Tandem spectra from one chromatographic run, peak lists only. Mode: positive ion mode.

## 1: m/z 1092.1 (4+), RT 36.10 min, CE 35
1279.7 Th / 100
1393.3 Th / 84
1058.5 Th / 69
1674.7 Th / 55
1362.5 Th / 38
1018.1 Th / 35
933.9 Th / 28
742.2 Th / 28
1448.9 Th / 20
1074.5 Th / 15

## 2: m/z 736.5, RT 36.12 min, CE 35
595.3 Th / 100

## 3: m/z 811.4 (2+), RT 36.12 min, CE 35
736.9 Th / 100
680.2 Th / 46
788.6 Th / 17
722.9 Th / 16
1165.6 Th / 14
666.2 Th / 12
681.0 Th / 12
1164.6 Th / 9
793.7 Th / 8
1066.4 Th / 7
1222.5 Th / 7
1166.6 Th / 6
728.0 Th / 4
802.0 Th / 4
1065.4 Th / 4
667.0 Th / 4
1221.5 Th / 3

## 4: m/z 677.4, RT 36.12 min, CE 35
599.4 Th / 100
571.4 Th / 80
381.4 Th / 65
233.4 Th / 62
513.3 Th / 57
505.7 Th / 56
658.9 Th / 42
522.3 Th / 42
407.1 Th / 40
520.1 Th / 38
348.7 Th / 30
395.1 Th / 30
399.3 Th / 22

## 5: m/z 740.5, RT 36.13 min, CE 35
599.4 Th / 100

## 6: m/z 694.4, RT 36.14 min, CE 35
517.7 Th / 100
439.4 Th / 64
649.4 Th / 56
615.1 Th / 54
423.0 Th / 54
344.6 Th / 44
577.3 Th / 41
629.2 Th / 40
531.2 Th / 25
543.0 Th / 24
652.2 Th / 24
659.2 Th / 21
553.6 Th / 19
222.7 Th / 16
514.3 Th / 15
360.1 Th / 14
450.2 Th / 12
539.4 Th / 6

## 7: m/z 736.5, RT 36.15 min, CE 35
595.4 Th / 100

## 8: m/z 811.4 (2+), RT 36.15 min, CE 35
736.9 Th / 100
680.2 Th / 45
788.5 Th / 19
681.0 Th / 14
1165.6 Th / 12
722.8 Th / 12
666.2 Th / 10
1164.5 Th / 7
794.1 Th / 7
1222.5 Th / 6
728.0 Th / 5
995.4 Th / 5
793.4 Th / 5
1065.6 Th / 4
1166.6 Th / 4
1066.5 Th / 4
666.9 Th / 3

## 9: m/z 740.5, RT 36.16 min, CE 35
599.4 Th / 100

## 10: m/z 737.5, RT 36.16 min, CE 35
596.4 Th / 100
595.5 Th / 14

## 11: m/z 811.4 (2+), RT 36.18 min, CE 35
736.7 Th / 100
680.1 Th / 56
737.5 Th / 28
723.0 Th / 20
788.2 Th / 19
1165.4 Th / 18
666.3 Th / 17
680.9 Th / 16
793.7 Th / 15
1164.5 Th / 13
1222.5 Th / 8
728.1 Th / 8
1066.4 Th / 7
1221.8 Th / 6
789.0 Th / 6
1166.6 Th / 5
1065.5 Th / 5
995.4 Th / 5
666.9 Th / 5
801.9 Th / 3

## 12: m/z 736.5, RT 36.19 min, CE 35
595.4 Th / 100

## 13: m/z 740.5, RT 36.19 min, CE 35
599.4 Th / 100

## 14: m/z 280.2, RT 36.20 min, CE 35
249.0 Th / 100
118.2 Th / 26
244.1 Th / 6

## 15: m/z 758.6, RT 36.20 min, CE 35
617.3 Th / 100
740.1 Th / 42
715.3 Th / 31
281.1 Th / 25
712.2 Th / 19
461.3 Th / 15
325.1 Th / 15
476.4 Th / 15
494.5 Th / 15
678.6 Th / 13
508.5 Th / 11
741.1 Th / 11
585.4 Th / 9
303.1 Th / 9
722.7 Th / 9
453.1 Th / 9
328.6 Th / 8
713.0 Th / 7
307.1 Th / 6
416.1 Th / 5
584.3 Th / 5
512.4 Th / 4
600.4 Th / 3
596.2 Th / 3
586.8 Th / 3

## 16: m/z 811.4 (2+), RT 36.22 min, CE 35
736.7 Th / 100
680.2 Th / 58
737.4 Th / 26
1165.6 Th / 18
788.3 Th / 17
722.8 Th / 16
666.2 Th / 15
1164.7 Th / 14
681.0 Th / 13
793.6 Th / 11
1222.5 Th / 8
1066.5 Th / 7
1166.5 Th / 6
723.5 Th / 5
728.2 Th / 5
667.0 Th / 5
789.0 Th / 5
1065.5 Th / 4
995.4 Th / 4

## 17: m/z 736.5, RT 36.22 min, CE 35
595.4 Th / 100

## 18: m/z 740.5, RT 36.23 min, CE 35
599.4 Th / 100

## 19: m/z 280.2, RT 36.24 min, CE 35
249.0 Th / 100
118.3 Th / 5

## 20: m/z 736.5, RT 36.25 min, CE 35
595.4 Th / 100

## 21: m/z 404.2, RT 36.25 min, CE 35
387.1 Th / 100
386.5 Th / 19

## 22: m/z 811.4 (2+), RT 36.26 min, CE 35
736.9 Th / 100
680.4 Th / 45
788.5 Th / 18
1165.5 Th / 16
666.5 Th / 14
722.8 Th / 12
679.8 Th / 10
793.7 Th / 9
1164.6 Th / 8
1166.6 Th / 7
1222.6 Th / 7
1066.5 Th / 6
723.4 Th / 4
665.7 Th / 4
738.0 Th / 4
1065.5 Th / 3
1223.6 Th / 3
727.8 Th / 3

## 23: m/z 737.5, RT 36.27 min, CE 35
596.3 Th / 100

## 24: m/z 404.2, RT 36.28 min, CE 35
386.9 Th / 100

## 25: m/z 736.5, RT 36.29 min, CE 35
595.3 Th / 100

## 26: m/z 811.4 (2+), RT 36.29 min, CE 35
736.9 Th / 100
680.2 Th / 42
1165.5 Th / 15
680.9 Th / 14
788.3 Th / 14
666.5 Th / 11
722.7 Th / 11
1164.5 Th / 8
1222.4 Th / 6
788.9 Th / 6
794.0 Th / 6
1066.4 Th / 5
727.9 Th / 5
1166.5 Th / 5
723.4 Th / 4
737.9 Th / 4
1065.4 Th / 4
665.7 Th / 4
1221.5 Th / 3
995.5 Th / 3

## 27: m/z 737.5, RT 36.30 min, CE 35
596.4 Th / 100
595.6 Th / 21

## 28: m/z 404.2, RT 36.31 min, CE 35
387.1 Th / 100
386.5 Th / 15

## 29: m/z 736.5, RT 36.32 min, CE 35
595.3 Th / 100

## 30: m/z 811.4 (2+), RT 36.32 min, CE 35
736.9 Th / 100
680.2 Th / 38
788.3 Th / 15
1165.5 Th / 13
681.0 Th / 12
666.2 Th / 11
722.8 Th / 9
1164.6 Th / 8
1222.5 Th / 7
1066.5 Th / 7
789.1 Th / 7
793.4 Th / 6
1166.5 Th / 4
728.1 Th / 4
995.5 Th / 4
738.0 Th / 3
723.5 Th / 3
308.1 Th / 3
794.3 Th / 3

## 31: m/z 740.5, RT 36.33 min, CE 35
599.4 Th / 100

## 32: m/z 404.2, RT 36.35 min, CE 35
387.2 Th / 100
386.6 Th / 64
281.0 Th / 6

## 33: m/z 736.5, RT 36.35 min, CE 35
595.3 Th / 100

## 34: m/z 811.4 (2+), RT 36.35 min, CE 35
736.9 Th / 100
680.2 Th / 43
788.5 Th / 18
722.9 Th / 16
1165.5 Th / 15
666.3 Th / 13
681.0 Th / 12
1164.5 Th / 7
793.7 Th / 7
1222.6 Th / 6
737.9 Th / 6
1066.4 Th / 6
728.2 Th / 6
1166.6 Th / 4
802.2 Th / 4
671.5 Th / 3
1065.4 Th / 3
667.0 Th / 3

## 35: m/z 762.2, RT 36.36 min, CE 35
376.0 Th / 100
308.0 Th / 54
744.0 Th / 19
678.8 Th / 17
719.4 Th / 16
672.7 Th / 12
431.3 Th / 8
417.6 Th / 8
633.6 Th / 6
284.5 Th / 3
266.0 Th / 3
593.4 Th / 3
682.8 Th / 3

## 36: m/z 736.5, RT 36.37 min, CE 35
595.4 Th / 100

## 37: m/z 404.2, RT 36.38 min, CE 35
387.2 Th / 100
386.5 Th / 17
355.2 Th / 5
369.1 Th / 4

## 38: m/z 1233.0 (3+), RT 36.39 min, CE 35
1489.6 Th / 100
1366.5 Th / 82
1087.1 Th / 67
1367.1 Th / 60
1211.9 Th / 48
1416.3 Th / 35
1092.7 Th / 27
964.1 Th / 20
1629.5 Th / 16
1415.7 Th / 14
836.6 Th / 14
1638.7 Th / 12
1775.4 Th / 9
1217.7 Th / 9
1359.3 Th / 8
1182.0 Th / 8
965.4 Th / 8
393.0 Th / 8
1077.6 Th / 8
825.8 Th / 7
1579.5 Th / 7
1580.8 Th / 7
1433.7 Th / 7
402.0 Th / 6
672.5 Th / 6
1631.1 Th / 5
1385.0 Th / 5
583.7 Th / 4

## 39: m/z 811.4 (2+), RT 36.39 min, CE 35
736.8 Th / 100
680.2 Th / 48
737.6 Th / 23
788.5 Th / 20
680.9 Th / 19
1165.5 Th / 17
666.2 Th / 15
722.9 Th / 15
1066.5 Th / 12
793.6 Th / 9
1222.6 Th / 7
1164.5 Th / 7
1166.6 Th / 7
1065.5 Th / 5
1221.7 Th / 4
995.5 Th / 4
794.5 Th / 4
727.7 Th / 4

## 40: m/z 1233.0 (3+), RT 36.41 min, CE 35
1367.0 Th / 100
1489.5 Th / 83
1086.8 Th / 49
1639.1 Th / 43
1366.2 Th / 42
1173.7 Th / 34
1367.7 Th / 31
1092.7 Th / 29
964.6 Th / 26
1053.9 Th / 25
1629.6 Th / 24
1416.5 Th / 24
1076.5 Th / 23
421.5 Th / 20
1595.1 Th / 19
1041.7 Th / 19
1104.4 Th / 18
823.1 Th / 14
1638.2 Th / 14
1308.9 Th / 12
578.9 Th / 12
1077.3 Th / 11
946.4 Th / 11
1490.3 Th / 11
947.5 Th / 11
1631.2 Th / 10
928.5 Th / 9
1044.9 Th / 9

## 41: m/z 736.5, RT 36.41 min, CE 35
595.3 Th / 100

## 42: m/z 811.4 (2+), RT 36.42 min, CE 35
736.8 Th / 100
680.4 Th / 75
737.5 Th / 33
788.5 Th / 21
666.2 Th / 18
1165.5 Th / 17
722.7 Th / 17
1164.6 Th / 9
1066.6 Th / 9
794.0 Th / 8
793.3 Th / 8
1166.5 Th / 8
667.0 Th / 6
1222.6 Th / 6
728.5 Th / 5
723.4 Th / 4
727.7 Th / 4
1223.5 Th / 4
995.5 Th / 4
308.2 Th / 3

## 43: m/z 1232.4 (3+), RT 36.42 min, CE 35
1034.6 Th / 100
1116.6 Th / 57
1066.3 Th / 56
802.7 Th / 52
748.5 Th / 39
1159.6 Th / 33
1205.1 Th / 22
425.1 Th / 11
908.8 Th / 10

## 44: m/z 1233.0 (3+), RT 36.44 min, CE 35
1366.6 Th / 100
1638.4 Th / 34
1367.3 Th / 32
1092.6 Th / 29
1135.6 Th / 25
1490.2 Th / 25
1087.0 Th / 23
964.2 Th / 18
1629.9 Th / 16
1416.1 Th / 16
1416.9 Th / 16
1141.6 Th / 14
1151.3 Th / 13
1212.2 Th / 13
911.5 Th / 12
1489.4 Th / 12
1308.9 Th / 11
1430.9 Th / 11
865.1 Th / 11
1639.1 Th / 10
847.5 Th / 9
526.3 Th / 8
1406.6 Th / 7
1261.8 Th / 7
1372.0 Th / 7
1331.6 Th / 7
1126.5 Th / 7
1215.6 Th / 7

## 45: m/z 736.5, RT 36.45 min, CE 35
595.4 Th / 100

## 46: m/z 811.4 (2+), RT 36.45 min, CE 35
736.8 Th / 100
680.2 Th / 61
737.5 Th / 32
788.5 Th / 22
722.7 Th / 20
1165.4 Th / 20
681.0 Th / 20
666.3 Th / 15
1066.4 Th / 9
1164.4 Th / 9
723.4 Th / 8
793.6 Th / 7
1222.7 Th / 7
1221.7 Th / 7
667.0 Th / 6
1166.5 Th / 6
727.9 Th / 6
1065.4 Th / 4
994.4 Th / 4
802.3 Th / 4
995.5 Th / 4
794.4 Th / 3

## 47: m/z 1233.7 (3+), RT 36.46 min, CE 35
1367.2 Th / 100
1490.3 Th / 77
1416.5 Th / 39
1092.8 Th / 36
1489.7 Th / 33
1638.6 Th / 28
1212.4 Th / 19
1213.1 Th / 15
1417.2 Th / 14
1366.4 Th / 13
1491.1 Th / 13
965.2 Th / 13
964.2 Th / 12
1087.0 Th / 11
1639.3 Th / 11
700.9 Th / 11
700.0 Th / 10
865.2 Th / 10
866.3 Th / 9
1183.4 Th / 7
1211.4 Th / 7
1078.1 Th / 6
1274.0 Th / 6
1093.4 Th / 6
1077.1 Th / 5
1629.8 Th / 5
1368.3 Th / 5
1127.3 Th / 5

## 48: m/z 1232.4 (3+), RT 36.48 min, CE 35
1366.7 Th / 100
1490.3 Th / 75
1416.5 Th / 64
1212.4 Th / 20
1187.8 Th / 18
931.0 Th / 16
1025.7 Th / 16
1629.2 Th / 16
1093.0 Th / 15
1273.6 Th / 15
865.5 Th / 15
848.1 Th / 13
1086.6 Th / 10
1489.2 Th / 10
1638.6 Th / 10
1629.9 Th / 8
1822.2 Th / 7
671.8 Th / 7
1542.8 Th / 7
1621.4 Th / 6
421.0 Th / 6
866.2 Th / 6
858.7 Th / 6
820.1 Th / 6
964.5 Th / 6
525.8 Th / 5
544.1 Th / 4
994.7 Th / 4

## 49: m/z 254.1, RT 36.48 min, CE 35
151.1 Th / 100
152.1 Th / 42
129.1 Th / 10
226.1 Th / 8
239.1 Th / 7
197.1 Th / 6
238.1 Th / 6
103.2 Th / 5
167.3 Th / 4
143.3 Th / 4
153.3 Th / 4
170.3 Th / 4
165.1 Th / 4
198.3 Th / 3
186.2 Th / 3
185.1 Th / 3
190.6 Th / 3

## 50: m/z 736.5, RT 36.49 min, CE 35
595.3 Th / 100

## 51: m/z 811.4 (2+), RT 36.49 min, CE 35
736.7 Th / 100
680.5 Th / 42
737.4 Th / 28
788.5 Th / 18
679.9 Th / 18
1165.6 Th / 18
666.2 Th / 15
723.0 Th / 13
1164.6 Th / 10
794.1 Th / 7
1066.4 Th / 7
1222.6 Th / 6
1166.6 Th / 5
1065.5 Th / 5
667.0 Th / 4
793.2 Th / 4
308.2 Th / 3

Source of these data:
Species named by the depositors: Spinacia oleracea
MS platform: LTQ-FT (Thermo Fisher Scientific)
Run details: tissue: leaf; cultivar: Kanaji; organism: Spinacia oleracea
Study: Comparison of leaf metabolites among spinach varieties
